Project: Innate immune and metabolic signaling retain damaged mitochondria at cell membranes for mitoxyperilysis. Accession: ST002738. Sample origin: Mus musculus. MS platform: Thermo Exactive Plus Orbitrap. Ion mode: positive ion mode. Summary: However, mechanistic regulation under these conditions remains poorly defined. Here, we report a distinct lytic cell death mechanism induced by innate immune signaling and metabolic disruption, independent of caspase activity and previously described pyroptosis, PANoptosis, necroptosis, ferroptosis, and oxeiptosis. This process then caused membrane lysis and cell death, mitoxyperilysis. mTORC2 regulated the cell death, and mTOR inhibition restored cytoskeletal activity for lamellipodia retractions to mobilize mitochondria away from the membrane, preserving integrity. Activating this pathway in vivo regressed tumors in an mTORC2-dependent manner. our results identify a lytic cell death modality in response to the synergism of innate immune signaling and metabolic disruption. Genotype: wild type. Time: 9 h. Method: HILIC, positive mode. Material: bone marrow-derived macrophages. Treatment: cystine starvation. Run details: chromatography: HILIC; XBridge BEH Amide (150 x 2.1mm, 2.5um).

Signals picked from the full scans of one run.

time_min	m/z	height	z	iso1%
14.51	113.0474	7.9e5	-	-
14.51	86.9085	7.5e5	-	-
14.51	245.0891	4.9e5	-	-
14.51	496.1652	4.8e5	-	-
14.51	191.0482	4.8e5	-	-
14.51	133.9300	4.2e5	-	-
14.51	95.0239	3.2e5	-	-
14.51	332.2170	2.8e5	-	-
14.55	282.0479	1.9e6	-	-
14.55	733.9939	1.6e6	-	-
14.55	737.9881	7.5e5	-	-
14.55	729.9998	7.0e5	-	-
14.55	174.9532	3.2e5	-	-
14.59	197.9726	6.2e5	-	-
14.59	413.9788	5.1e5	-	-
14.59	330.0575	4.4e5	-	-
14.59	466.9822	3.1e5	-	-
14.59	372.0681	2.9e5	-	-
14.59	93.9633	2.9e5	-	-
14.59	314.6968	2.6e5	-	-
14.63	760.9135	4.9e5	-	-
14.63	388.6293	3.3e5	-	-
14.63	116.8916	3.1e5	-	-
14.63	462.5623	2.6e5	-	-
14.63	320.7156	2.5e5	-	-
14.63	390.6267	2.5e5	-	-
14.63	466.5574	2.2e5	-	-
14.67	775.8517	2.4e6	-	-
14.67	796.7813	2.4e6	-	-
14.67	817.7109	2.4e6	-	-
14.67	410.6221	2.3e6	-	-
14.67	798.7785	2.2e6	-	-
14.67	486.5522	2.2e6	-	-
14.67	340.6843	2.1e6	-	-
14.67	412.6194	2.0e6	-	-
14.67	484.5549	2.0e6	-	-
14.67	794.7842	1.9e6	-	-
14.67	777.8489	1.9e6	-	-
14.67	773.8546	1.9e6	-	-
14.67	819.7082	1.8e6	-	-
14.67	815.7140	1.5e6	-	-
14.67	400.8372	1.4e6	-	-
14.67	402.8344	1.4e6	-	-
14.67	488.5495	1.4e6	-	-
14.67	800.7757	1.3e6	-	-
14.67	821.7055	1.3e6	-	-
14.67	838.6390	1.3e6	-	-
14.67	560.4842	1.2e6	-	-
14.67	408.6248	1.2e6	-	-
14.67	779.8461	1.1e6	-	-
14.67	106.0862	1.0e6	-	-
14.67	414.6168	9.8e5	-	-
14.67	558.4868	9.4e5	-	-
14.67	562.4815	9.1e5	-	-
14.67	266.7523	8.9e5	-	-
14.67	792.7870	8.4e5	-	-
14.67	482.5577	8.4e5	-	-
14.67	861.5659	8.2e5	-	-
14.67	771.8575	8.1e5	-	-
14.67	398.8400	7.0e5	-	-
14.67	190.8231	7.0e5	-	-
14.67	634.4159	6.7e5	-	-
14.67	404.8317	6.4e5	-	-
14.67	636.4133	5.7e5	-	-
14.67	781.8431	5.7e5	-	-
14.67	490.5470	5.6e5	-	-
14.67	710.3457	4.9e5	-	-
14.67	79.9896	4.4e5	-	-
14.67	708.3481	4.2e5	-	-
14.67	564.4791	4.0e5	-	-
14.67	342.6819	4.0e5	-	-
14.67	464.5597	3.2e5	-	-
14.67	241.8280	3.1e5	-	-
14.67	638.4109	3.0e5	-	-
14.67	199.0010	2.8e5	-	-
14.67	111.0202	2.8e5	-	-
14.67	381.1663	2.7e5	-	-
14.67	441.1875	2.6e5	-	-
14.67	485.9146	2.5e5	-	-
14.67	239.8309	2.4e5	-	-
14.67	487.9117	2.4e5	-	-
14.67	312.7000	2.3e5	-	-
14.71	379.9078	2.8e6	-	-
14.71	381.9050	2.2e6	-	-
14.71	754.9221	2.0e6	-	-
14.71	752.9249	1.7e6	-	-
14.71	756.9193	1.7e6	-	-
14.71	377.9108	1.4e6	-	-
14.71	758.9164	1.1e6	-	-
14.71	383.9021	1.0e6	-	-
14.71	750.9277	7.9e5	-	-
14.71	91.9663	7.1e5	-	-
14.71	218.9017	4.8e5	-	-
14.71	220.8987	4.5e5	-	-
14.71	434.9083	4.0e5	-	-
14.71	432.9110	3.8e5	-	-
14.71	385.8993	2.8e5	-	-
14.71	436.9054	2.5e5	-	-
14.75	360.9756	3.0e6	-	-
14.75	356.9815	1.7e6	-	-
14.75	731.9968	1.3e6	-	-
14.75	362.9727	1.2e6	-	-
14.75	735.9911	1.2e6	-	-
14.75	260.0524	7.0e5	-	-
14.75	199.9696	6.4e5	-	-
14.75	411.9818	4.5e5	-	-
14.75	170.0575	3.3e5	-	-
14.75	739.9851	3.2e5	-	-
14.75	409.9846	2.5e5	-	-
14.79	69.0699	3.3e6	-	-
14.79	62.0602	3.3e6	-	-
14.79	186.0759	2.9e6	-	-
14.79	174.0581	2.8e6	-	-
14.79	366.1383	2.6e6	-	-
14.79	259.1468	2.4e6	-	-
14.79	223.9978	2.0e6	-	-
14.79	322.0538	2.0e6	-	-
14.79	274.0914	2.0e6	-	-
14.79	657.2331	1.9e6	1	28
14.79	222.0968	1.5e6	-	-
14.79	248.0421	1.3e6	-	-
14.79	137.0457	1.3e6	-	-
14.79	313.1207	1.3e6	-	-
14.79	265.0241	1.2e6	-	-
14.79	192.0686	1.1e6	-	-
14.79	144.0654	1.1e6	-	-
14.79	221.9974	1.0e6	-	-
14.79	133.0988	9.1e5	-	-
14.79	353.1154	8.2e5	1	25
14.79	334.1122	8.0e5	-	-
14.79	168.0653	7.1e5	-	-
14.79	126.0549	6.2e5	-	-
14.79	263.0237	5.8e5	-	-
14.79	225.9932	5.6e5	-	-
14.79	267.0200	4.0e5	-	-
14.79	115.0752	4.0e5	-	-
14.79	80.0494	3.7e5	-	-
14.79	158.1538	3.5e5	-	-
14.79	302.1490	3.5e5	-	-
14.79	174.9565	3.2e5	-	-
14.79	157.9745	2.9e5	-	-
14.79	130.0499	2.8e5	-	-
14.79	99.5121	2.7e5	-	-
14.83	336.0521	3.3e6	-	-
14.83	177.0433	2.7e6	-	-
14.83	713.0643	2.5e6	-	-
14.83	179.0403	2.4e6	-	-
14.83	711.0672	2.3e6	-	-
14.83	715.0612	2.1e6	-	-
14.83	342.0432	1.9e6	-	-
14.83	446.0527	1.6e6	-	-
14.83	285.0462	1.4e6	-	-
14.83	444.0557	1.4e6	-	-
14.83	709.0702	1.1e6	-	-
14.83	135.0299	1.1e6	-	-
14.83	717.0584	1.1e6	-	-
14.83	393.0494	1.0e6	-	-
14.83	391.0524	1.0e6	-	-
14.83	448.0497	8.8e5	-	-
14.83	181.0373	8.5e5	-	-
14.83	287.0432	8.3e5	-	-
14.83	292.1018	8.2e5	-	-
14.83	283.0492	7.9e5	-	-
14.83	85.0284	7.3e5	-	-
14.83	395.0464	5.7e5	-	-
14.83	442.0586	5.7e5	-	-
14.83	302.2066	4.9e5	-	-
14.83	389.0553	4.8e5	-	-
14.83	116.0705	4.7e5	-	-
14.83	344.0402	4.6e5	-	-
14.83	136.0752	2.8e5	-	-
14.83	140.0017	2.8e5	-	-
14.86	249.1261	1.9e6	-	-
14.86	96.9217	1.8e6	-	-
14.86	306.0799	1.7e6	-	-
14.86	98.9187	5.9e5	-	-
14.86	154.0836	5.5e5	-	-
14.90	777.4834	2.7e6	-	-
14.90	779.4805	1.8e6	-	-
14.94	780.4419	3.2e6	1	12
14.94	778.4447	1.7e6	1	7
14.94	142.9004	8.3e5	-	-
14.94	496.6425	7.7e5	-	-
14.94	438.6837	5.7e5	-	-
14.94	776.4476	5.1e5	-	-
14.94	80.9284	2.4e5	-	-
14.98	183.0990	3.4e6	-	-
14.98	610.5612	3.1e6	-	-
14.98	668.5204	2.7e6	-	-
14.98	786.4330	1.6e6	-	-
14.98	612.5583	1.2e6	-	-
14.98	728.4752	1.1e6	-	-
14.98	320.7695	8.3e5	-	-
14.98	788.4301	7.7e5	-	-
14.98	614.5553	3.6e5	-	-
14.98	158.1650	2.9e5	-	-
14.98	790.4273	2.4e5	-	-
15.02	662.5292	2.7e6	-	-
15.02	602.5742	1.4e6	-	-
15.02	319.1628	1.3e6	1	14
